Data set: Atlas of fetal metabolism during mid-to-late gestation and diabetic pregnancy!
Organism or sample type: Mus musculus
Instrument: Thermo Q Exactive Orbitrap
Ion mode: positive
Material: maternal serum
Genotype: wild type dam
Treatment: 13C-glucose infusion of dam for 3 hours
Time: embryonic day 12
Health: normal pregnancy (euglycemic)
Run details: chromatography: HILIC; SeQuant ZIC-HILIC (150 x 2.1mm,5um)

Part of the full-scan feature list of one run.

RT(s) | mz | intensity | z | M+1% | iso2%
415 | 151.0693 | 9.8e4 | - | - | -
415 | 246.1386 | 9.6e4 | - | - | -
415 | 168.0959 | 9.4e4 | - | - | -
415 | 278.1026 | 8.3e4 | - | - | -
415 | 184.0998 | 8.0e4 | - | - | -
415 | 198.0426 | 7.5e4 | - | - | -
415 | 208.0883 | 6.8e4 | - | - | -
415 | 350.1006 | 5.7e4 | - | - | -
415 | 199.0928 | 5.4e4 | - | - | -
415 | 212.0779 | 5.2e4 | - | - | -
415 | 585.2094 | 4.9e4 | - | - | -
415 | 173.0918 | 4.7e4 | - | - | -
415 | 222.1062 | 4.3e4 | - | - | -
415 | 135.0843 | 3.8e4 | - | - | -
415 | 226.1278 | 3.4e4 | - | - | -
415 | 290.1534 | 3.4e4 | - | - | -
418 | 229.1177 | 2.9e5 | 1 | 12 | -
418 | 307.1093 | 2.8e5 | - | - | -
418 | 205.0817 | 2.2e5 | - | - | -
418 | 280.1093 | 2.1e5 | 1 | 16 | -
418 | 276.0956 | 2.1e5 | - | - | -
418 | 120.0318 | 1.6e5 | - | - | -
418 | 120.0493 | 1.6e5 | - | - | -
418 | 306.1477 | 1.5e5 | - | - | -
418 | 120.0723 | 1.5e5 | - | - | -
418 | 120.0468 | 1.3e5 | - | - | -
418 | 163.0532 | 1.2e5 | - | - | -
418 | 176.0913 | 1.1e5 | - | - | -
418 | 135.0664 | 1.1e5 | - | - | -
418 | 352.1699 | 1.1e5 | - | - | -
418 | 120.0748 | 1.1e5 | - | - | -
418 | 161.0917 | 1.0e5 | - | - | -
418 | 404.1011 | 9.9e4 | - | - | -
418 | 218.1495 | 9.8e4 | - | - | -
418 | 120.0575 | 9.6e4 | - | - | -
418 | 326.0933 | 9.5e4 | - | - | -
418 | 297.1276 | 9.2e4 | - | - | -
418 | 290.1337 | 8.4e4 | - | - | -
418 | 290.0628 | 8.0e4 | - | - | -
418 | 233.1126 | 6.5e4 | - | - | -
418 | 279.1062 | 5.4e4 | - | - | -
418 | 204.0749 | 4.8e4 | - | - | -
418 | 389.1651 | 4.5e4 | - | - | -
418 | 218.0420 | 3.2e4 | - | - | -
421 | 174.0869 | 2.1e5 | - | - | -
421 | 315.1567 | 1.2e5 | - | - | -
421 | 502.1435 | 1.1e5 | - | - | -
421 | 194.1172 | 1.0e5 | - | - | -
421 | 358.1971 | 9.1e4 | - | - | -
421 | 251.0939 | 8.0e4 | - | - | -
421 | 463.1941 | 7.9e4 | - | - | -
421 | 304.1494 | 7.9e4 | - | - | -
421 | 515.1868 | 7.6e4 | - | - | -
421 | 198.1231 | 6.1e4 | - | - | -
421 | 362.0822 | 5.4e4 | - | - | -
421 | 323.1448 | 4.8e4 | - | - | -
424 | 324.1487 | 2.9e5 | - | - | -
424 | 405.0672 | 1.7e5 | - | - | -
424 | 281.2660 | 1.7e5 | - | - | -
424 | 201.1593 | 4.8e4 | - | - | -
427 | 244.0785 | 2.9e5 | - | - | -
427 | 156.0985 | 2.1e5 | - | - | -
427 | 343.1523 | 2.0e5 | - | - | -
427 | 250.0502 | 1.6e5 | - | - | -
427 | 273.1073 | 1.5e5 | - | - | -
427 | 292.1212 | 1.4e5 | - | - | -
427 | 321.1383 | 1.2e5 | - | - | -
427 | 488.1767 | 1.2e5 | 1 | 50 | -
427 | 336.0863 | 9.0e4 | - | - | -
427 | 280.0914 | 8.2e4 | - | - | -
427 | 250.0985 | 8.1e4 | - | - | -
427 | 225.0460 | 6.9e4 | - | - | -
427 | 309.0726 | 6.9e4 | - | - | -
427 | 274.1105 | 6.7e4 | - | - | -
427 | 407.0739 | 6.2e4 | - | - | -
427 | 178.0583 | 4.6e4 | - | - | -
427 | 177.0866 | 4.6e4 | - | - | -
430 | 391.0998 | 2.9e5 | - | - | -
430 | 290.0989 | 2.7e5 | - | - | -
430 | 157.0736 | 2.6e5 | - | - | -
430 | 307.0253 | 1.8e5 | - | - | -
430 | 306.0607 | 1.6e5 | - | - | -
430 | 397.1202 | 1.4e5 | - | - | -
430 | 384.1180 | 1.4e5 | - | - | -
430 | 132.0498 | 1.4e5 | - | - | -
430 | 392.1031 | 1.3e5 | - | - | -
430 | 389.1347 | 1.3e5 | - | - | -
430 | 132.0250 | 1.2e5 | - | - | -
430 | 106.0864 | 1.1e5 | - | - | -
430 | 86.0605 | 1.1e5 | - | - | -
430 | 287.0890 | 1.0e5 | - | - | -
430 | 393.1063 | 9.7e4 | - | - | -
430 | 293.1242 | 9.6e4 | - | - | -
430 | 390.1042 | 8.8e4 | - | - | -
430 | 385.1213 | 8.8e4 | - | - | -
430 | 258.0952 | 8.6e4 | - | - | -
430 | 258.0651 | 8.0e4 | - | - | -
430 | 394.1102 | 7.2e4 | - | - | -
430 | 261.1197 | 7.1e4 | - | - | -
430 | 114.0550 | 6.1e4 | - | - | -
430 | 386.1247 | 5.9e4 | - | - | -
430 | 321.1647 | 5.4e4 | - | - | -
430 | 367.1633 | 4.9e4 | - | - | -
430 | 222.0361 | 4.1e4 | - | - | -
430 | 301.1417 | 3.3e4 | - | - | -
433 | 383.1143 | 2.7e5 | - | - | -
433 | 337.1299 | 2.4e5 | - | - | -
433 | 270.1176 | 2.1e5 | - | - | -
433 | 132.0270 | 1.5e5 | - | - | -
433 | 245.0804 | 1.5e5 | - | - | -
433 | 297.1379 | 9.2e4 | - | - | -
433 | 271.1207 | 8.6e4 | - | - | -
433 | 156.0818 | 8.3e4 | - | - | -
433 | 156.0850 | 7.1e4 | - | - | -
433 | 272.1239 | 6.8e4 | - | - | -
433 | 77.2814 | 3.9e4 | - | - | -
436 | 333.1165 | 2.8e5 | - | - | -
436 | 156.0967 | 1.8e5 | - | - | -
436 | 318.1581 | 1.7e5 | - | - | -
436 | 334.1201 | 1.6e5 | - | - | -
436 | 156.0238 | 1.4e5 | - | - | -
436 | 156.0537 | 1.2e5 | - | - | -
436 | 458.1657 | 1.1e5 | - | - | -
436 | 309.1467 | 1.1e5 | - | - | -
436 | 347.0838 | 1.1e5 | - | - | -
436 | 309.1892 | 9.8e4 | - | - | -
436 | 87.0790 | 9.3e4 | - | - | -
436 | 308.9822 | 8.1e4 | - | - | -
436 | 309.2706 | 6.8e4 | - | - | -
436 | 111.0748 | 6.5e4 | - | - | -
436 | 310.1913 | 4.9e4 | - | - | -
436 | 853.3678 | 3.6e4 | - | - | -
436 | 82.0524 | 3.5e4 | - | - | -
439 | 84.0444 | 2.8e5 | - | - | -
439 | 156.0257 | 1.6e5 | - | - | -
439 | 523.0464 | 1.4e5 | - | - | -
439 | 970.3635 | 1.4e5 | - | - | -
439 | 398.0318 | 1.3e5 | - | - | -
439 | 465.0969 | 1.2e5 | - | - | -
439 | 773.0747 | 1.1e5 | - | - | -
439 | 218.0791 | 9.5e4 | - | - | -
439 | 90.0326 | 8.5e4 | - | - | -
439 | 90.0780 | 6.8e4 | - | - | -
439 | 273.0178 | 5.9e4 | - | - | -
439 | 389.1549 | 4.9e4 | - | - | -
439 | 391.2832 | 2.9e4 | - | - | -
443 | 343.1632 | 1.9e5 | - | - | -
443 | 72.0557 | 9.8e4 | - | - | -
443 | 392.1651 | 9.3e4 | - | - | -
443 | 90.0645 | 8.5e4 | - | - | -
443 | 376.0501 | 7.9e4 | - | - | -
443 | 90.0455 | 7.4e4 | - | - | -
443 | 617.1776 | 6.4e4 | - | - | -
443 | 127.0211 | 5.9e4 | - | - | -
443 | 125.0709 | 4.3e4 | - | - | -
445 | 147.0648 | 2.5e5 | - | - | -
445 | 147.0607 | 2.4e5 | - | - | -
445 | 365.2019 | 2.3e5 | 1 | 34 | -
445 | 132.0846 | 2.2e5 | - | - | -
445 | 386.1447 | 1.8e5 | - | - | -
445 | 108.0115 | 1.7e5 | - | - | -
445 | 130.0884 | 1.4e5 | - | - | -
445 | 217.1289 | 1.4e5 | - | - | -
445 | 387.1483 | 9.9e4 | - | - | -
445 | 177.1230 | 4.6e4 | - | - | -
445 | 126.0373 | 4.1e4 | - | - | -
445 | 440.1973 | 4.0e4 | - | - | -
448 | 147.0878 | 2.8e5 | - | - | -
448 | 147.0495 | 2.4e5 | - | - | -
448 | 147.0672 | 2.2e5 | - | - | -
448 | 130.0657 | 2.2e5 | - | - | -
448 | 189.1228 | 2.1e5 | - | - | -
448 | 148.0308 | 1.9e5 | - | - | -
448 | 148.0858 | 1.7e5 | - | - | -
448 | 225.1226 | 1.4e5 | - | - | -
448 | 130.0099 | 1.3e5 | - | - | -
448 | 522.1184 | 1.1e5 | - | - | -
448 | 516.1909 | 9.1e4 | - | - | -
448 | 85.0481 | 8.1e4 | - | - | -
448 | 419.0860 | 7.0e4 | - | - | -
448 | 150.1059 | 6.7e4 | - | - | -
448 | 388.1515 | 6.3e4 | - | - | -
448 | 302.1450 | 5.0e4 | - | - | -
448 | 385.1482 | 4.5e4 | - | - | -
451 | 339.1580 | 2.2e5 | - | - | -
451 | 171.0761 | 2.1e5 | 1 | 22 | -
451 | 130.0894 | 2.1e5 | - | - | -
451 | 130.0328 | 1.7e5 | - | - | -
451 | 296.1549 | 1.7e5 | 1 | 22 | -
451 | 515.1875 | 1.2e5 | - | - | -
451 | 340.1614 | 1.1e5 | - | - | -
451 | 130.0546 | 1.1e5 | - | - | -
451 | 130.0446 | 1.1e5 | - | - | -
451 | 131.0470 | 9.3e4 | - | - | -
451 | 151.0868 | 8.8e4 | - | - | -
451 | 272.0902 | 7.8e4 | - | - | -
451 | 130.0117 | 6.8e4 | - | - | -
451 | 521.2078 | 6.2e4 | - | - | -
451 | 84.0425 | 4.9e4 | - | - | -
451 | 75.0313 | 4.7e4 | - | - | -
